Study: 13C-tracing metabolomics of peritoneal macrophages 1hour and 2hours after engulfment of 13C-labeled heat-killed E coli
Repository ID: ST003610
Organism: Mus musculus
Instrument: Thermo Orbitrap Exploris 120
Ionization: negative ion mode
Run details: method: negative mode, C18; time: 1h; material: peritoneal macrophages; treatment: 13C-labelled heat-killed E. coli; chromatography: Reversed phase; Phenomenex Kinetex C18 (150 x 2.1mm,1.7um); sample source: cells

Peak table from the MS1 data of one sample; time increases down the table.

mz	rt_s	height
758.981	38	2.9e5
692.953	38	2.6e5
182.043	38	2.5e5
596.955	38	2.3e5
514.931	38	2.3e5
774.955	38	1.9e5
462.956	38	1.9e5
141.022	38	1.9e5
582.980	38	1.8e5
626.962	38	1.8e5
418.932	38	1.7e5
782.942	38	1.6e5
230.115	38	1.4e5
448.940	38	1.4e5
486.961	38	1.4e5
432.928	38	1.3e5
686.923	38	1.2e5
796.958	38	1.1e5
530.925	38	1.1e5
222.050	38	9.9e4
68.780	38	9.3e4
856.958	38	8.9e4
459.095	38	7.5e4
203.104	38	5.9e5
620.978	38	4.1e5
610.950	38	4.0e5
672.992	38	3.2e5
129.006	38	2.4e5
380.953	38	2.3e5
865.029	38	2.2e5
298.932	38	1.9e5
500.953	38	1.8e5
678.937	38	1.7e5
664.983	38	1.7e5
813.015	38	1.7e5
568.965	38	1.4e5
544.941	38	1.4e5
418.974	38	1.4e5
448.922	38	1.3e5
366.937	38	1.3e5
732.971	38	1.3e5
462.938	38	1.3e5
716.914	38	1.1e5
472.986	38	1.0e5
438.912	38	7.8e4
798.045	38	7.6e4
293.012	38	2.3e5
700.939	38	2.3e5
582.957	38	1.6e5
366.919	38	1.1e5
222.098	39	2.2e5
498.056	39	1.2e5
362.081	39	4.2e5
348.065	39	3.8e5
280.078	39	3.7e5
285.107	39	3.4e5
259.130	39	3.1e5
174.030	39	2.8e5
111.009	39	2.6e5
337.016	39	1.8e5
266.062	39	1.5e5
85.029	39	1.5e5
156.895	39	7.3e4
299.122	40	7.4e5
258.146	40	6.8e5
244.130	40	6.4e5
135.031	40	6.0e5
99.009	40	5.8e5
255.096	40	5.7e5
173.009	40	5.7e5
103.040	40	5.3e5
269.112	40	5.0e5
129.019	40	4.6e5
237.088	40	4.2e5
244.167	40	4.0e5
312.050	40	3.5e5
253.131	40	3.1e5
205.065	40	3.1e5
248.054	40	2.8e5
226.996	40	2.7e5
381.126	40	2.7e5
137.036	40	2.5e5
233.030	40	2.5e5
326.133	40	2.4e5
71.014	40	2.4e5
380.037	40	2.3e5
462.041	40	2.2e5
349.076	40	2.1e5
298.034	40	2.1e5
476.056	40	2.1e5
463.129	40	1.9e5
205.035	40	1.5e5
272.173	40	1.5e5
191.020	40	1.5e5
349.101	40	1.3e5
351.115	40	1.3e5
608.090	40	1.2e5
181.012	40	1.1e5
201.124	40	5.9e5
394.053	40	3.2e5
313.138	40	2.6e5
326.170	40	2.5e5
283.128	40	1.7e5
558.059	40	1.6e5
188.046	40	1.4e5
142.998	40	1.4e5
255.012	40	1.3e5
408.173	40	1.1e5
306.956	40	1.0e5
470.962	40	9.1e4
258.182	40	5.5e5
444.084	40	3.1e5
251.104	40	2.4e5
320.971	40	1.6e5
536.933	40	1.5e5
294.094	40	3.8e5
124.002	40	1.7e5
239.077	40	1.5e5
690.093	40	9.8e4
305.011	40	9.7e4
676.078	40	7.8e4
221.121	40	7.4e4
306.981	41	7.7e5
376.097	41	3.5e5
93.021	41	1.8e5
540.103	41	1.7e5
524.959	41	1.7e5
553.994	41	1.6e5
121.030	41	1.3e5
664.983	41	9.0e4
443.002	41	8.6e4
718.955	41	7.6e4
262.976	41	5.8e5
374.969	41	4.3e5
134.047	41	3.8e5
783.026	41	3.4e5
359.998	41	3.0e5
458.100	41	2.4e5
277.995	41	2.0e5
181.072	41	2.0e5
606.963	41	1.9e5
330.964	41	1.7e5
784.984	41	1.6e5
526.087	41	1.6e5
754.994	41	1.5e5
688.965	41	1.4e5
562.993	41	1.2e5
754.973	41	1.0e5
534.023	41	9.9e4
404.958	41	9.3e4
622.106	41	8.8e4
544.941	41	8.2e4
426.982	41	7.2e5
508.985	41	6.0e5
142.975	41	4.2e5
574.994	41	4.2e5
656.997	41	3.4e5
628.966	41	3.0e5
769.011	41	2.9e5
480.991	41	2.4e5
606.008	41	2.0e5
292.966	41	1.9e5
577.009	41	1.8e5
471.991	41	1.8e5
442.956	41	1.6e5
672.971	41	1.6e5
591.025	41	1.6e5
644.939	41	1.5e5
346.019	41	1.5e5
412.967	41	1.5e5
798.999	41	1.4e5
650.968	41	1.4e5
792.971	41	1.3e5
635.997	41	1.3e5
139.038	41	1.3e5
636.952	41	1.0e5
147.959	41	1.0e5
472.985	41	1.0e5
390.982	41	9.8e4
696.953	41	9.8e4
224.978	41	9.5e4
510.944	41	7.9e4
479.978	41	7.8e4
866.988	41	7.6e4
459.095	41	7.6e4
278.996	41	7.5e4
413.003	41	6.7e5
560.978	41	4.8e5
509.022	41	4.3e5
642.981	41	4.2e5
492.991	41	4.1e5
590.989	41	4.1e5
442.993	41	2.9e5
724.984	41	2.8e5
710.969	41	2.1e5
806.988	41	2.0e5
658.976	41	1.9e5
145.098	41	1.8e5
238.994	41	1.7e5
740.958	41	1.6e5
851.013	41	1.5e5
494.970	41	1.5e5
888.990	41	1.4e5
131.083	41	1.3e5
732.971	41	1.2e5
576.973	41	1.1e5
874.974	41	9.9e4
822.960	41	9.8e4
158.989	41	9.6e4
182.013	41	9.4e4
308.980	41	9.4e4
682.973	41	9.3e4
384.972	41	8.9e4
283.029	41	8.4e4
402.037	41	8.2e4
311.981	41	8.0e4
836.976	41	7.6e4
770.968	41	7.5e4
360.990	42	2.4e5
739.000	42	1.8e5
590.968	42	1.7e5
524.996	42	1.6e5
508.965	42	1.6e5
821.003	42	1.0e5
366.919	42	7.7e4
248.960	42	7.4e4
248.997	42	4.7e5
398.988	42	3.7e5
726.943	42	1.3e5
614.950	42	1.3e5
278.986	42	1.3e5
808.945	42	1.0e5
480.933	42	1.0e5
712.927	42	9.8e4
532.983	42	8.5e4
410.987	42	4.7e5
495.006	42	4.4e5
478.975	42	4.1e5
576.952	42	2.3e5
428.977	42	2.3e5
658.955	42	2.2e5
510.980	42	1.5e5
600.970	42	1.2e5
466.975	42	1.0e5
614.986	42	8.0e4
267.099	42	7.7e4
616.944	42	7.4e4
166.994	43	5.0e5
396.972	43	4.3e5
546.962	43	3.1e5
113.022	43	2.2e5
346.974	43	1.8e5
778.956	43	1.0e5
561.981	43	8.0e4
494.949	43	1.5e5
562.936	43	1.3e5
518.967	43	1.1e5
668.958	43	7.8e4
100.934	43	4.2e5
234.981	43	1.8e5
630.924	43	9.2e4
137.036	43	8.6e4
684.931	43	7.6e4
191.020	43	7.4e4
84.991	43	4.8e5
130.944	43	4.4e5
316.984	43	4.4e5
464.959	43	2.4e5
532.947	43	1.6e5
586.955	43	1.1e5
426.961	43	1.0e5
158.939	43	8.6e4
156.991	44	7.0e5
328.984	44	2.8e5
382.956	44	2.4e5
450.944	44	1.3e5
317.977	44	1.1e5
436.964	44	1.0e5
286.974	44	8.7e4
450.980	44	7.6e4
316.979	44	7.5e4
145.014	44	7.4e4
246.981	44	3.8e5
232.966	44	3.4e5
314.969	44	2.7e5
99.009	44	2.5e5
302.969	44	1.4e5
354.961	44	8.8e4
504.952	44	8.0e4
243.062	44	3.4e5
142.999	44	2.2e5
219.015	44	1.8e5
300.953	44	1.4e5
412.946	44	1.1e5
368.940	44	9.2e4
135.031	44	2.2e5
152.978	44	1.2e5
262.955	44	7.5e4
151.026	45	7.0e5
166.994	45	5.9e5
84.991	45	5.7e5
187.010	45	1.6e5
218.950	45	1.4e5
204.971	45	1.2e5
248.939	45	1.0e5
272.958	45	9.4e4
208.986	45	1.8e5
160.936	45	1.6e5
190.955	45	1.1e5
94.981	45	9.4e4
170.080	45	8.8e4
226.996	45	3.9e5
241.012	45	8.0e4
290.945	45	1.5e5
228.994	45	9.8e4
194.906	46	7.2e5
131.091	46	1.4e5
195.906	46	1.1e5
103.040	47	3.0e5
187.010	47	2.1e5
101.024	47	1.6e5
201.026	47	3.1e5
258.182	48	1.8e5
164.896	48	8.9e4
158.893	48	7.5e4
126.965	49	4.3e5
78.959	49	1.3e5
143.916	49	9.8e4
234.976	49	6.5e5
101.024	49	1.7e5
134.895	49	7.6e5
201.124	49	1.7e5
135.895	49	8.2e4
99.006	50	1.8e5
187.010	50	1.8e5
80.917	50	3.8e5
83.025	50	2.3e5
126.965	50	4.3e5
235.974	51	6.6e5
101.024	51	1.5e5
156.895	51	1.2e5
136.892	51	2.5e5
234.976	51	6.4e5
187.109	51	2.7e5
194.906	52	5.5e5
126.965	52	4.3e5
234.976	53	6.6e5
187.010	53	1.5e5
93.021	53	1.1e5
78.959	53	9.5e4
112.986	54	3.5e5
96.970	54	6.0e5
126.965	54	4.3e5
117.929	55	2.1e5
187.010	55	1.4e5
164.895	55	8.4e4
120.032	55	2.9e5
93.021	55	1.1e5
83.025	56	2.4e5
234.976	56	6.8e5
134.895	56	6.5e5
136.892	56	2.1e5
68.014	56	1.1e5
187.010	56	1.4e5
93.021	56	1.0e5
126.965	57	4.4e5
158.893	57	8.4e4
164.072	58	1.1e5
234.976	58	7.1e5
83.025	58	2.6e5
136.892	58	1.7e5
103.040	58	2.8e5
286.189	58	1.1e5
93.021	59	1.1e5
103.040	60	3.1e5
80.917	60	3.8e5
96.970	60	4.2e5
251.104	60	2.6e5
78.919	61	3.9e5
187.010	61	1.2e5
93.021	61	1.1e5
134.895	61	4.6e5
96.970	62	4.3e5
112.986	62	3.2e5
292.130	62	7.4e4
234.976	62	7.4e5
134.895	62	5.8e5
126.965	62	4.4e5
136.892	62	1.9e5
114.934	62	1.0e5
98.025	63	8.5e4
83.025	63	3.0e5
134.895	64	6.2e5
126.965	64	4.4e5
93.021	64	1.1e5
158.893	64	8.1e4
80.917	64	3.9e5
164.896	65	9.0e4
135.895	65	7.4e4
134.895	65	6.5e5
